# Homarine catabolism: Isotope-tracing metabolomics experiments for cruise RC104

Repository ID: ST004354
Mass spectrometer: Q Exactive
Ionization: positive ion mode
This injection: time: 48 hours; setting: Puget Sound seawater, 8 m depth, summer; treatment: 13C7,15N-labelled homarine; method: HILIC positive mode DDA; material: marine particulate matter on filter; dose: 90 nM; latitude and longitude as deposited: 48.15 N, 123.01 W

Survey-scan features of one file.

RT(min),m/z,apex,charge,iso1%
6.34,384.358,2.5e4,-,-
6.34,211.107,2.3e4,-,-
6.34,65.027,1.4e4,-,-
6.35,212.143,6.1e4,-,-
6.35,102.067,3.8e4,-,-
6.35,189.073,3.7e4,-,-
6.35,91.095,2.5e4,-,-
6.35,97.040,2.4e4,-,-
6.35,209.052,2.3e4,-,-
6.35,226.180,1.9e4,-,-
6.35,286.212,1.7e4,-,-
6.35,282.142,1.5e4,-,-
6.37,165.062,4.9e4,-,-
6.37,298.151,4.6e4,-,-
6.37,121.084,4.3e4,-,-
6.37,106.053,3.2e4,-,-
6.37,178.061,2.5e4,-,-
6.37,112.087,1.9e4,-,-
6.37,212.149,1.4e4,-,-
6.37,137.065,1.4e4,-,-
6.39,121.072,8.1e4,-,-
6.39,145.620,5.9e4,-,-
6.39,240.145,4.3e4,-,-
6.39,315.300,2.2e4,-,-
6.39,268.127,2.1e4,-,-
6.39,208.170,1.7e4,-,-
6.39,276.155,1.6e4,-,-
6.39,235.080,1.2e4,-,-
6.42,275.075,4.2e4,-,-
6.42,226.159,2.6e4,-,-
6.42,202.107,2.0e4,-,-
6.42,355.368,1.5e4,-,-
6.42,192.175,1.4e4,-,-
6.42,142.123,1.2e4,-,-
6.42,324.217,1.2e4,-,-
6.44,253.093,4.9e4,-,-
6.44,291.049,1.4e4,-,-
6.44,95.086,1.2e4,-,-
6.44,116.107,1.2e4,-,-
6.44,373.281,1.1e4,-,-
6.44,213.093,9.0e3,-,-
6.46,174.112,5.5e4,-,-
6.46,269.161,3.6e4,-,-
6.46,175.123,2.6e4,-,-
6.46,211.107,1.3e4,-,-
6.46,371.326,1.3e4,-,-
6.46,228.232,1.2e4,-,-
6.46,212.074,1.1e4,-,-
6.49,191.175,1.6e4,-,-
6.49,274.122,1.5e4,-,-
6.49,127.087,1.5e4,-,-
6.49,98.072,1.3e4,-,-
6.49,237.090,1.2e4,-,-
6.49,101.071,1.1e4,-,-
6.49,278.211,9.9e3,-,-
6.50,168.093,2.6e4,-,-
6.50,256.165,2.2e4,-,-
6.50,104.037,1.5e4,-,-
6.50,332.185,1.4e4,-,-
6.50,132.065,1.2e4,-,-
6.50,536.165,1.1e4,-,-
6.53,288.289,1.3e4,-,-
6.53,137.107,1.2e4,-,-
6.53,165.139,1.1e4,-,-
6.55,218.139,3.3e4,-,-
6.55,94.546,3.0e4,-,-
6.55,182.103,2.9e4,-,-
6.55,166.050,1.4e4,-,-
6.55,73.077,1.1e4,-,-
6.55,303.145,1.0e4,-,-
6.58,193.133,1.4e4,-,-
6.58,176.143,8.8e3,-,-
6.60,250.051,3.5e4,-,-
6.60,91.055,2.8e4,-,-
6.60,148.039,1.1e4,-,-
6.60,361.208,9.7e3,-,-
6.62,169.096,3.2e4,-,-
6.62,140.959,2.7e4,-,-
6.62,170.117,1.2e4,-,-
6.62,247.165,1.1e4,-,-
6.62,244.191,1.0e4,-,-
6.62,401.286,9.9e3,-,-
6.62,127.032,9.1e3,-,-
6.64,144.081,3.3e4,-,-
6.64,149.060,2.4e4,-,-
6.64,170.099,1.7e4,-,-
6.64,195.123,1.5e4,-,-
6.64,95.049,1.2e4,-,-
6.64,180.102,1.1e4,-,-
6.66,167.083,6.8e4,-,-
6.66,172.100,1.2e4,-,-
6.69,121.078,4.9e4,-,-
6.69,210.050,2.4e4,-,-
6.69,169.090,2.2e4,-,-
6.69,107.049,2.2e4,-,-
6.69,171.097,1.1e4,-,-
6.69,311.135,9.1e3,-,-
6.69,108.068,8.9e3,-,-
6.71,123.085,2.0e4,-,-
6.71,186.112,1.5e4,-,-
6.71,269.074,1.4e4,-,-
6.71,105.070,1.1e4,-,-
6.71,192.102,8.9e3,-,-
6.74,170.093,2.0e4,-,-
6.74,237.087,1.1e4,-,-
6.76,173.130,1.0e4,-,-
6.78,174.136,7.4e4,1,9
6.78,330.059,3.8e4,1,22
6.78,128.131,3.4e4,-,-
6.78,162.076,3.0e4,-,-
6.78,131.049,2.1e4,-,-
6.78,270.108,1.7e4,-,-
6.78,131.162,1.3e4,-,-
6.78,158.154,9.6e3,-,-
6.80,84.058,3.3e4,-,-
6.80,171.103,1.5e4,-,-
6.80,210.134,1.5e4,-,-
6.80,330.263,9.5e3,-,-
6.83,124.041,6.7e4,-,-
6.83,252.123,1.4e4,-,-
6.88,165.076,2.6e4,-,-
6.88,302.124,1.2e4,-,-
6.88,229.155,1.1e4,-,-
6.88,172.133,1.0e4,-,-
6.90,225.207,4.9e4,-,-
6.90,205.118,3.7e4,-,-
6.90,162.112,2.7e4,-,-
6.90,184.110,2.2e4,-,-
6.90,160.025,1.9e4,-,-
6.90,219.134,1.1e4,-,-
6.90,168.102,9.4e3,-,-
6.92,175.108,2.5e4,-,-
6.92,161.028,1.7e4,-,-
6.95,139.040,4.5e4,-,-
6.95,167.083,3.1e4,-,-
6.95,260.151,1.1e4,-,-
6.95,213.093,8.9e3,-,-
6.95,137.075,8.8e3,-,-
6.97,145.097,6.0e4,-,-
6.97,140.043,5.2e4,-,-
6.97,198.098,4.0e4,1,18
6.97,240.109,3.6e4,-,-
6.97,94.546,3.5e4,-,-
6.97,84.058,2.9e4,-,-
6.97,154.072,2.4e4,-,-
6.97,230.059,1.4e4,-,-
6.97,112.062,9.3e3,-,-
6.99,175.002,7.8e4,1,16
6.99,110.035,4.0e4,-,-
7.02,141.046,4.8e4,-,-
7.02,295.066,4.6e4,1,23
7.02,119.035,3.0e4,-,-
7.02,94.040,1.4e4,-,-
7.02,200.054,1.4e4,-,-
7.02,195.099,1.1e4,-,-
7.04,183.101,6.1e4,-,-
7.04,115.061,3.6e4,-,-
7.04,143.053,1.5e4,-,-
7.04,181.010,1.4e4,-,-
7.04,178.072,1.1e4,-,-
7.04,241.068,1.0e4,-,-
7.06,150.077,9.2e4,1,8
7.06,162.112,7.2e4,-,-
7.06,224.128,1.1e4,-,-
7.06,136.021,9.8e3,-,-
7.09,157.083,5.7e4,-,-
7.09,185.107,2.6e4,-,-
7.09,162.031,9.5e3,-,-
7.09,306.166,8.6e3,-,-
7.11,139.072,8.1e4,-,-
7.11,99.056,3.1e4,-,-
7.11,364.136,2.2e4,1,32
7.11,324.217,9.1e3,-,-
7.14,94.546,4.1e4,-,-
7.14,142.052,2.9e4,-,-
7.14,142.086,2.5e4,-,-
7.14,136.631,1.3e4,-,-
7.14,137.462,1.2e4,-,-
7.14,95.049,1.2e4,-,-
7.14,125.060,1.1e4,-,-
7.14,231.108,1.1e4,-,-
7.14,205.155,9.3e3,-,-
7.14,148.042,8.8e3,-,-
7.16,128.954,6.6e4,-,-
7.16,115.061,5.2e4,-,-
7.16,116.058,5.1e4,-,-
7.16,227.102,4.0e4,-,-
7.16,229.199,1.1e4,-,-
7.18,455.188,6.2e4,1,27
7.18,253.118,2.5e4,-,-
7.18,196.064,2.2e4,-,-
7.18,229.095,1.6e4,-,-
7.18,208.064,1.6e4,-,-
7.18,215.089,1.3e4,-,-
7.18,250.180,1.2e4,-,-
7.18,117.055,8.6e3,-,-
7.20,250.080,3.5e4,-,-
7.20,84.058,3.2e4,-,-
7.20,222.149,2.0e4,-,-
7.20,126.103,1.1e4,-,-
